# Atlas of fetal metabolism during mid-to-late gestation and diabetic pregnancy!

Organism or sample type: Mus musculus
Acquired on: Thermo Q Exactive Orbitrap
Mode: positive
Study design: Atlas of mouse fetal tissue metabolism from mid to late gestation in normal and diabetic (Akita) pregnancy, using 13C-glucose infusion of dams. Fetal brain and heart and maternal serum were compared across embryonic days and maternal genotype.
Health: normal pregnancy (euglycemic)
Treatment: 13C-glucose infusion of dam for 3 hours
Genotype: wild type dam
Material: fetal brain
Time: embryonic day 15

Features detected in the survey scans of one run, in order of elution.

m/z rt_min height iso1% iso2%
212.061 15.38 5.3e4 - -
202.068 15.38 8.5e3 - -
201.123 15.38 5.9e3 - -
255.231 15.38 5.2e3 - -
135.080 15.38 4.8e3 - -
570.996 15.38 4.5e3 - -
104.059 15.38 4.4e3 - -
223.985 15.44 8.9e3 - -
370.980 15.44 8.3e3 - -
267.975 15.44 5.0e3 - -
277.087 15.50 5.2e3 - -
226.107 15.50 4.9e3 - -
103.087 15.56 5.1e3 - -
198.007 15.56 5.0e3 - -
94.065 15.56 4.9e3 - -
141.050 15.62 5.1e4 - -
212.105 15.62 4.7e4 - -
286.200 15.62 5.0e3 - -
159.101 15.62 4.4e3 - -
280.983 15.67 7.9e3 - -
212.131 15.73 3.0e4 - -
312.999 15.73 8.5e3 - -
169.079 15.73 6.7e3 - -
275.977 15.73 6.4e3 - -
259.962 15.73 6.3e3 - -
223.979 15.73 5.7e3 - -
124.043 15.73 5.2e3 - -
384.904 15.73 4.8e3 - -
621.693 15.73 4.7e3 - -
91.054 15.73 4.5e3 - -
288.252 15.73 4.4e3 - -
212.178 15.79 3.3e4 - -
216.047 15.79 4.4e3 - -
103.123 15.85 6.2e3 - -
276.053 15.85 5.5e3 - -
127.075 15.85 4.6e3 - -
249.195 15.85 4.4e3 - -
137.024 15.85 4.2e3 - -
220.132 15.85 4.1e3 - -
195.973 15.90 7.4e3 - -
